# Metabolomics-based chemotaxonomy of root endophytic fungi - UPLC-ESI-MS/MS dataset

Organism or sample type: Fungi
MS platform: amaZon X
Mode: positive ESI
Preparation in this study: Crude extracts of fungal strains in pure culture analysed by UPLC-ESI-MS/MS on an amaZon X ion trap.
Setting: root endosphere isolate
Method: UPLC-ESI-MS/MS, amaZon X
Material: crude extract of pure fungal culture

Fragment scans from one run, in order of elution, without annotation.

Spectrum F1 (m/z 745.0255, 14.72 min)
663.346 100
664.349 50
607.268 13
665.428 6
608.222 5

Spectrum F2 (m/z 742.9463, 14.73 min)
663.389 100
664.340 31
607.340 13
608.322 5

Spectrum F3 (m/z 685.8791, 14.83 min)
298.772 100
428.116 89
393.145 85
384.360 76
426.461 75
515.338 63
629.209 53
602.336 53
360.897 50
631.273 49
666.651 48
603.236 48
551.053 44
426.991 42
627.272 41
617.366 38
570.303 36
420.053 36

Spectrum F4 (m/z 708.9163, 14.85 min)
663.363 100
664.307 36
607.299 23
608.340 16
665.334 7
609.322 6

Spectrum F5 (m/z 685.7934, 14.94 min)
277.960 100
421.145 91
619.272 77
405.213 64
666.650 58
566.241 56
515.116 53
641.219 51
603.336 48
410.959 47
427.084 45
287.866 45
513.115 41
649.491 37
655.640 37
599.274 36
666.334 34
412.990 31

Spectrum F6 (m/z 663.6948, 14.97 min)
607.285 100
551.150 48
495.110 28
552.195 27
608.262 20
553.208 12
496.110 10
551.664 9
609.353 8
453.209 8
429.115 5
380.121 5

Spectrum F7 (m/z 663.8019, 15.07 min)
607.246 100
551.143 35
495.044 26
608.332 18
552.116 18
496.018 10
586.305 10
648.460 10
551.339 9
646.397 8
594.397 7
218.990 7
506.929 6
378.184 6
271.053 6
337.901 6
551.774 6
606.358 6

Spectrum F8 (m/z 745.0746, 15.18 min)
664.364 100
663.315 49
665.440 22
607.309 16
608.231 12
663.674 11
609.345 7
686.402 7
655.522 7
680.616 5
515.240 5
568.336 5
742.959 4
725.368 4

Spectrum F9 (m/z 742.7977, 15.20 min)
663.389 100
664.397 50
608.314 16
607.213 14
665.401 6

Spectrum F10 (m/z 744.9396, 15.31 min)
664.333 100
663.349 27
665.359 22
664.772 11
639.491 11
659.711 10
489.022 9
727.521 9
680.428 8
675.553 8
465.115 8
663.110 8
627.252 7
743.372 7
589.446 7
469.334 7
641.490 7
487.058 7

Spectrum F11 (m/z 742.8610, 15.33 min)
663.350 100
664.391 37
607.281 11
608.271 11
665.286 6
663.909 5
618.211 4

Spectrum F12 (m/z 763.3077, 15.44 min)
682.368 100
530.285 42
529.202 38
548.217 26
546.995 20
683.351 19
681.886 13
532.177 12
547.383 11
760.802 11
681.499 11
531.132 10
681.293 10
744.500 9
414.118 9
546.418 8
743.499 7
562.204 7

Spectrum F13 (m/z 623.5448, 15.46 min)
493.137 100
413.084 88
621.405 80
524.116 71
606.564 69
621.563 67
553.209 55
368.165 40
589.584 34
286.896 26
372.147 26
423.927 21
311.085 20
355.146 20
569.208 15
481.208 15
332.364 14
395.227 11

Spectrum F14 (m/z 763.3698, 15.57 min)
681.334 100
628.272 90
761.430 75
548.307 69
505.303 67
696.553 63
529.116 62
502.056 56
717.334 55
643.338 47
663.716 46
547.896 44
222.928 44
335.053 40
663.431 40
721.210 39
530.211 38
729.366 38

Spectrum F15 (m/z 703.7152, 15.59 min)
622.331 100
621.300 81
525.209 72
684.585 67
654.365 58
672.367 58
420.149 40
363.115 38
619.869 35
418.897 34
560.272 33
495.135 32
569.397 31
518.272 30
635.397 30
615.338 30
551.147 26
661.490 25

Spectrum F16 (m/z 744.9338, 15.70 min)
664.344 100
727.406 24
678.571 15
725.444 13
665.387 12
743.275 10
544.178 9
675.741 9
353.897 8
571.210 8
444.960 8
319.178 8
523.209 8
609.182 8
666.381 7
663.986 7
489.178 7
665.783 7

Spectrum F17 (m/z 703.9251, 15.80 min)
569.273 100
418.963 63
621.390 26
262.934 26
623.358 23
686.318 21
419.993 20
220.991 19
619.428 17
570.235 16
666.370 15
502.999 14
481.085 12
635.522 12
283.116 11
390.959 11
435.959 10
525.366 10

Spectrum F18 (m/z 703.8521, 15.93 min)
350.053 100
421.022 60
673.438 54
621.272 54
642.397 53
301.865 51
635.181 50
660.242 48
440.767 48
262.871 48
569.203 46
395.928 36
281.959 35
291.084 35
418.781 34
455.272 33
534.396 33
392.897 31

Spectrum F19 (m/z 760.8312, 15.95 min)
681.369 100
682.216 30
682.460 25
683.318 10
692.460 9
741.453 9
504.398 8
743.451 7
680.804 7
561.162 7
744.474 6
562.235 6
692.703 6
559.209 6
546.883 6
351.116 5
544.294 5
461.124 5

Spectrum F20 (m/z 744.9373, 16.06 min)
664.282 100
665.382 50
579.237 29
547.096 25
664.491 23
743.432 20
725.368 20
663.361 19
742.993 18
659.242 15
610.178 14
608.290 13
616.350 12
663.902 11
699.396 11
707.616 10
665.088 10
685.552 8

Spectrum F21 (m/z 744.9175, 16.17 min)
664.272 100
665.379 36
608.309 24
665.655 23
609.236 20
664.811 19
664.962 14
743.315 13
677.335 12
449.147 12
728.429 12
432.022 12
547.053 11
661.350 10
463.068 9
580.299 9
666.366 9
667.303 8

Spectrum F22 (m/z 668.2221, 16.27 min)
587.368 100
586.331 51
666.366 13
600.354 13
588.330 10
588.163 9
630.678 5
198.866 5
650.580 4

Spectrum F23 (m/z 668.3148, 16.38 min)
666.445 100
346.960 64
586.489 56
365.022 49
588.356 48
557.085 47
651.709 47
282.961 42
250.991 34
588.594 29
625.272 27
391.084 26
353.125 23
426.990 22
427.216 21
310.960 19
487.177 18
530.085 17

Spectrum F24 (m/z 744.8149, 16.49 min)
664.369 100
663.286 19
665.442 19
608.449 11
664.012 10
463.098 10
608.237 9
607.178 8
473.116 8
743.271 7
428.053 6
666.319 6
727.330 5
461.272 5
464.120 5
561.272 5
663.774 4
555.116 4

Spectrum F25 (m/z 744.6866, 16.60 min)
664.336 100
664.564 31
665.367 27
661.326 23
662.272 15
463.110 11
585.303 11
609.241 10
607.397 10
700.680 10
491.210 9
663.610 9
403.960 9
478.959 8
728.612 8
464.105 8
726.772 8
500.491 8

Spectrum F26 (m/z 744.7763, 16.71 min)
664.311 100
309.053 32
661.433 27
665.350 26
663.303 26
726.585 26
664.544 23
524.272 21
477.087 20
713.366 20
608.272 19
466.127 18
608.464 17
517.147 14
502.866 13
696.271 11
728.303 10
512.304 10

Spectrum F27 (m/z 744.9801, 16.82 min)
664.370 100
463.150 56
573.231 37
645.585 32
665.502 28
664.085 22
608.254 22
665.238 20
464.079 18
654.272 17
726.616 17
743.317 17
663.429 15
530.991 15
698.241 14
580.240 13
664.691 13
564.021 11

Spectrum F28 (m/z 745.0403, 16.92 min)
463.112 100
665.206 79
341.308 71
432.912 58
431.084 49
627.054 49
703.772 47
664.433 44
604.397 44
680.229 40
489.209 38
573.303 36
486.213 36
410.928 34
663.045 34
661.092 30
309.084 29
723.522 28
